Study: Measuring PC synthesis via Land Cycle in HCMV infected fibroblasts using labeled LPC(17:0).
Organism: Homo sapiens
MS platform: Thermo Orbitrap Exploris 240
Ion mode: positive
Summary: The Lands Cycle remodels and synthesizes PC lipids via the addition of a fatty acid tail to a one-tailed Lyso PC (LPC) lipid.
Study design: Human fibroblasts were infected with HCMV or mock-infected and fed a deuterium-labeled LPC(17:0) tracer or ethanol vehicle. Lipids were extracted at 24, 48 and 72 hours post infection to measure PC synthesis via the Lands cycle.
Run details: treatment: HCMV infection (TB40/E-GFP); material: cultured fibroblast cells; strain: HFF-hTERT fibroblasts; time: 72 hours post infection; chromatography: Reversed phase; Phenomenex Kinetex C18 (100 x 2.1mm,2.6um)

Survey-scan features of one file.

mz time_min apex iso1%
590.514 5.92 3.4e5 52
261.149 5.92 2.7e5 25
288.922 5.92 1.4e5 -
833.568 5.92 9.5e4 73
543.327 5.92 7.7e4 -
267.288 5.92 7.4e4 -
259.190 5.92 7.1e4 -
543.224 5.92 6.8e4 -
1169.715 5.93 8.5e5 64
1191.696 5.93 4.7e5 62
429.240 5.93 3.4e5 21
746.533 5.93 3.1e5 46
394.356 5.93 2.1e5 -
443.290 5.93 1.6e5 -
1213.679 5.93 1.2e5 77
1207.663 5.93 9.1e4 -
422.326 5.93 8.8e4 -
481.254 5.93 8.1e4 -
720.517 5.94 2.0e5 47
425.324 5.94 1.3e5 -
814.604 5.94 9.9e4 -
436.342 5.94 9.1e4 -
1373.827 5.95 6.7e5 80
711.876 5.95 3.4e5 68
472.436 5.95 2.8e5 27
476.395 5.95 2.4e5 31
438.334 5.95 1.2e5 -
697.877 5.95 1.1e5 -
462.201 5.95 1.0e5 -
798.514 5.95 9.7e4 -
1404.781 5.95 9.1e4 -
1422.789 5.95 9.0e4 83
560.488 5.95 8.6e4 -
552.483 5.95 8.4e4 -
420.369 5.95 8.2e4 -
600.484 5.95 7.5e4 -
713.884 5.95 7.1e4 -
700.886 5.96 6.0e5 66
345.336 5.96 3.3e5 -
401.341 5.96 2.0e5 27
504.462 5.96 1.2e5 -
317.248 5.96 1.1e5 -
708.868 5.96 1.0e5 -
383.331 5.96 1.0e5 -
394.857 5.96 9.9e4 -
757.595 5.96 9.1e4 -
815.604 5.96 8.5e4 -
803.468 5.96 8.1e4 74
694.538 5.96 7.3e4 -
613.182 5.96 7.1e4 -
423.323 5.96 6.9e4 -
497.382 5.96 6.8e4 -
367.318 5.97 6.9e5 20
762.564 5.97 4.0e5 51
751.568 5.97 1.4e5 -
815.483 5.97 1.3e5 55
521.456 5.97 1.2e5 -
508.188 5.97 1.0e5 -
522.428 5.97 9.7e4 -
571.397 5.98 7.7e5 36
369.352 5.98 3.2e5 29
776.232 5.98 2.1e5 63
810.527 5.98 2.0e5 52
564.402 5.98 1.4e5 -
744.516 5.98 1.1e5 -
716.529 5.98 1.1e5 -
680.523 5.98 1.0e5 51
414.431 5.98 8.5e4 -
795.667 5.98 8.1e4 80
266.284 5.99 3.7e5 -
566.441 5.99 2.7e5 43
599.346 5.99 2.7e5 76
1179.716 5.99 2.4e5 51
674.476 5.99 1.8e5 -
580.434 5.99 1.3e5 -
610.838 5.99 1.1e5 -
650.535 5.99 1.1e5 -
365.316 5.99 9.2e4 -
606.509 5.99 8.2e4 -
317.196 5.99 8.1e4 -
642.210 5.99 7.9e4 -
1198.188 5.99 7.7e4 -
862.624 5.99 7.7e4 -
1265.669 5.99 7.0e4 -
1197.683 6.00 7.1e5 75
722.533 6.00 5.7e5 54
1191.664 6.00 3.2e5 60
1201.698 6.00 2.8e5 64
1176.203 6.00 2.4e5 31
422.374 6.00 2.1e5 29
647.512 6.00 1.9e5 39
700.572 6.00 1.6e5 40
596.338 6.00 1.6e5 42
1164.710 6.00 1.3e5 79
1186.691 6.00 1.2e5 132
1183.686 6.00 1.1e5 -
556.530 6.00 9.0e4 -
1188.701 6.00 8.4e4 -
1225.742 6.00 7.9e4 -
1166.217 6.00 7.7e4 -
607.328 6.01 2.2e5 37
1170.748 6.01 2.0e5 106
1219.712 6.01 1.5e5 75
758.533 6.01 1.3e5 -
1259.656 6.01 1.2e5 55
1223.681 6.01 1.1e5 71
1135.709 6.01 9.0e4 72
540.426 6.02 7.0e5 36
807.502 6.02 1.8e5 -
366.826 6.02 1.6e5 -
489.225 6.02 1.6e5 -
851.466 6.02 9.5e4 -
700.253 6.02 7.6e4 -
829.484 6.03 3.0e5 41
547.472 6.03 2.9e5 45
466.535 6.03 2.0e5 -
853.708 6.03 1.6e5 61
471.347 6.03 8.8e4 -
824.528 6.04 2.4e5 59
889.499 6.04 1.9e5 57
796.614 6.04 1.6e5 -
773.552 6.04 1.2e5 -
1018.628 6.04 1.1e5 -
606.449 6.05 5.0e5 40
369.336 6.05 2.8e5 -
996.646 6.05 2.4e5 54
387.347 6.05 2.2e5 -
967.632 6.05 1.9e5 65
731.641 6.05 1.8e5 -
670.598 6.05 9.1e4 -
537.166 6.05 8.2e4 -
884.543 6.06 4.5e5 59
409.329 6.06 4.4e5 28
366.324 6.06 3.9e5 -
517.350 6.06 2.7e5 -
593.598 6.06 2.7e5 43
495.368 6.06 2.5e5 41
836.544 6.06 2.2e5 44
429.372 6.06 2.1e5 -
962.677 6.06 2.0e5 -
383.283 6.06 1.9e5 -
423.214 6.06 1.8e5 -
596.488 6.06 1.7e5 -
382.379 6.06 1.7e5 -
792.574 6.06 1.6e5 -
422.217 6.06 1.4e5 -
395.363 6.06 1.2e5 -
421.295 6.06 1.2e5 -
369.384 6.06 1.2e5 -
678.507 6.06 1.2e5 -
425.446 6.07 7.8e5 30
397.415 6.07 5.7e5 37
750.599 6.07 4.6e5 42
282.279 6.07 3.7e5 -
268.264 6.07 3.4e5 -
743.483 6.07 3.3e5 43
411.431 6.07 3.3e5 -
296.295 6.07 3.1e5 -
254.248 6.07 2.9e5 -
240.232 6.07 2.7e5 -
621.629 6.07 2.6e5 51
760.549 6.07 2.3e5 45
911.750 6.07 2.3e5 -
376.297 6.07 2.2e5 -
772.548 6.07 2.1e5 -
459.200 6.07 2.0e5 -
226.217 6.07 1.7e5 -
422.294 6.07 1.5e5 -
818.590 6.07 1.4e5 -
323.225 6.07 1.4e5 -
590.433 6.07 1.3e5 -
428.311 6.07 1.2e5 -
616.463 6.07 1.2e5 -
320.332 6.07 1.2e5 -
405.300 6.07 1.2e5 -
867.516 6.07 1.1e5 -
762.529 6.07 9.2e4 -
437.446 6.07 9.0e4 -
734.533 6.08 4.6e5 46
1178.720 6.08 3.7e5 51
878.781 6.08 3.2e5 71
489.313 6.08 3.1e5 50
721.500 6.08 2.5e5 36
756.515 6.08 2.0e5 -
492.390 6.08 1.7e5 -
738.528 6.08 1.5e5 -
632.465 6.08 1.5e5 -
662.476 6.08 1.4e5 -
400.181 6.08 1.4e5 -
329.243 6.08 1.4e5 -
391.214 6.08 1.3e5 -
254.284 6.08 1.0e5 -
732.644 6.08 8.2e4 -
841.499 6.09 1.3e5 -
523.299 6.09 1.2e5 -
442.228 6.09 1.0e5 -
506.441 6.09 8.2e4 -
443.289 6.09 8.2e4 -
673.528 6.11 4.8e5 39
212.201 6.11 2.1e5 -
900.763 6.11 2.0e5 -
535.360 6.11 1.5e5 -
1157.738 6.11 1.2e5 -
559.493 6.11 1.0e5 -
765.466 6.11 9.9e4 -
1172.761 6.11 6.9e4 -
798.563 6.12 2.9e5 53
752.588 6.12 2.4e5 -
425.339 6.12 2.1e5 -
886.555 6.12 1.7e5 -
790.595 6.12 1.5e5 -
652.481 6.12 1.5e5 -
585.484 6.12 1.4e5 -
385.347 6.12 1.3e5 -
786.564 6.12 1.3e5 -
680.522 6.12 8.5e4 -
600.520 6.13 7.0e5 40
425.363 6.13 3.1e5 29
579.402 6.13 2.5e5 -
818.551 6.13 1.5e5 -
901.642 6.13 1.4e5 -
541.446 6.13 1.4e5 -
718.538 6.13 1.3e5 -
822.502 6.13 1.1e5 -
1167.735 6.14 1.9e5 61
1022.662 6.14 1.7e5 53
855.499 6.14 1.0e5 -
448.269 6.14 8.6e4 -
631.416 6.14 7.2e4 -
223.064 6.14 6.8e4 -
719.570 6.15 3.6e5 -
1243.752 6.15 1.8e5 62
1265.734 6.15 1.5e5 78
1189.717 6.15 1.0e5 -
634.444 6.15 8.7e4 -
274.274 6.15 8.1e4 -
741.552 6.15 6.9e4 -
764.544 6.16 5.4e5 51
729.506 6.16 1.1e5 -
562.567 6.16 1.1e5 46
879.499 6.16 1.1e5 -
769.499 6.17 7.2e5 38
812.543 6.17 4.8e5 45
747.515 6.17 3.6e5 61
874.544 6.17 1.7e5 45
311.258 6.17 1.5e5 30
839.481 6.17 1.1e5 77
788.544 6.17 9.1e4 -
497.382 6.17 8.5e4 -
399.264 6.17 7.8e4 -
887.562 6.17 7.1e4 -
355.070 6.18 3.9e5 22
817.499 6.18 3.2e5 52
775.568 6.18 2.8e5 -
791.481 6.18 2.5e5 67
661.528 6.18 2.2e5 37
834.593 6.18 1.1e5 -
285.010 6.18 1.0e5 -
838.545 6.18 1.0e5 -
288.922 6.18 8.9e4 -
796.547 6.18 8.0e4 -
371.101 6.19 6.9e5 29
691.539 6.19 1.0e5 -
518.405 6.19 8.2e4 -
268.978 6.19 7.9e4 -
708.519 6.19 7.9e4 -
856.575 6.19 7.5e4 51
484.472 6.20 2.6e5 40
887.693 6.20 1.3e5 65
1018.734 6.21 3.1e5 81
708.562 6.21 2.8e5 41
939.595 6.21 1.1e5 67
1010.662 6.21 1.1e5 48
633.356 6.21 7.9e4 -
1244.784 6.22 5.0e5 71
698.473 6.22 1.8e5 50
326.342 6.22 1.5e5 -
1293.748 6.22 1.5e5 83
481.473 6.22 1.2e5 -
507.424 6.22 8.7e4 -
670.359 6.22 7.7e4 -
359.352 6.22 7.1e4 -
730.508 6.22 7.1e4 -
441.298 6.23 4.9e5 -
1275.736 6.23 1.6e5 57
1401.858 6.23 8.8e4 108
777.507 6.23 8.2e4 -
221.117 6.23 6.8e4 -
774.564 6.24 6.4e5 -
821.533 6.24 6.0e5 48
865.497 6.24 4.3e5 58
385.274 6.24 2.7e5 31
679.599 6.24 2.0e5 32
1406.814 6.24 1.7e5 54
1384.832 6.24 1.6e5 65
573.489 6.24 1.1e5 -
864.558 6.24 8.1e4 -
762.219 6.24 8.0e4 -
927.465 6.24 7.8e4 -
831.499 6.25 8.8e5 47
809.518 6.25 6.3e5 38
521.439 6.25 4.4e5 16
850.251 6.25 2.2e5 76
610.504 6.25 1.9e5 -
531.365 6.25 1.4e5 -
763.568 6.25 1.4e5 -
509.384 6.25 1.3e5 33
611.507 6.25 1.2e5 -
688.492 6.25 1.2e5 -
524.444 6.25 1.2e5 -
922.653 6.25 1.1e5 71
910.638 6.25 1.0e5 -
933.484 6.25 1.0e5 -
784.548 6.25 9.8e4 -
544.457 6.25 9.8e4 -
445.306 6.25 9.2e4 -
664.491 6.26 8.0e5 41
853.482 6.26 2.8e5 63
425.410 6.26 2.1e5 -
273.258 6.26 1.7e5 -
815.562 6.26 1.2e5 -
226.253 6.26 9.0e4 -
478.410 6.26 8.6e4 -
660.460 6.26 7.5e4 -
921.470 6.26 7.5e4 -
384.243 6.27 3.5e5 21
507.365 6.27 2.7e5 40
859.483 6.27 8.9e4 -
869.512 6.27 7.1e4 -
835.239 6.27 6.8e4 -
1040.673 6.28 6.7e5 68
790.560 6.28 5.6e5 -
1062.655 6.28 4.2e5 46
717.554 6.28 2.6e5 41
773.528 6.28 1.9e5 54
736.549 6.28 1.8e5 51
442.301 6.28 1.3e5 -
721.586 6.28 1.1e5 -
337.274 6.28 1.0e5 -
724.548 6.28 7.8e4 -
1181.751 6.29 7.0e5 69
1203.733 6.29 4.1e5 67
795.515 6.29 4.0e5 50
352.357 6.29 1.7e5 -
814.559 6.30 2.0e5 -
566.418 6.30 1.2e5 -
549.376 6.30 7.2e4 -
804.611 6.31 5.3e5 52
803.522 6.31 2.2e5 59
664.535 6.31 2.0e5 39
783.515 6.31 1.7e5 57
724.489 6.31 1.6e5 -
745.498 6.31 1.3e5 43
716.229 6.31 7.1e4 -
717.230 6.31 6.8e4 -
800.580 6.33 3.9e5 -
721.645 6.33 3.9e5 48
791.563 6.33 2.7e5 -
506.420 6.33 2.7e5 -
572.488 6.33 1.9e5 -
947.484 6.33 1.8e5 44
873.481 6.33 1.5e5 63
628.515 6.33 1.1e5 -
399.347 6.33 1.0e5 -
722.568 6.33 9.8e4 -
460.306 6.33 9.3e4 -
755.522 6.33 8.7e4 -
492.390 6.33 8.6e4 -
687.543 6.33 8.5e4 -
761.531 6.33 7.8e4 -
778.559 6.34 1.4e5 42
500.467 6.34 1.2e5 -
927.497 6.34 1.2e5 64
941.467 6.34 1.1e5 41
850.618 6.34 1.0e5 70
566.455 6.34 7.3e4 -
879.497 6.35 5.9e5 51
618.546 6.35 5.3e5 52
905.516 6.35 3.6e5 67
587.507 6.35 3.5e5 27
268.300 6.35 2.7e5 -
936.653 6.35 2.5e5 48
1251.754 6.35 2.0e5 62
623.504 6.35 2.0e5 42
841.578 6.35 1.6e5 33
1230.777 6.35 1.3e5 -
799.640 6.35 1.3e5 -
743.483 6.35 1.1e5 -
738.529 6.35 1.0e5 69
592.470 6.35 9.9e4 -
900.560 6.36 7.5e5 51
801.583 6.36 2.2e5 -
864.576 6.36 1.5e5 73
504.427 6.36 1.2e5 -
765.513 6.36 1.1e5 -
634.541 6.36 9.3e4 -
419.243 6.36 8.9e4 -
494.566 6.36 8.5e4 -
584.561 6.36 8.2e4 -
636.495 6.36 8.1e4 -
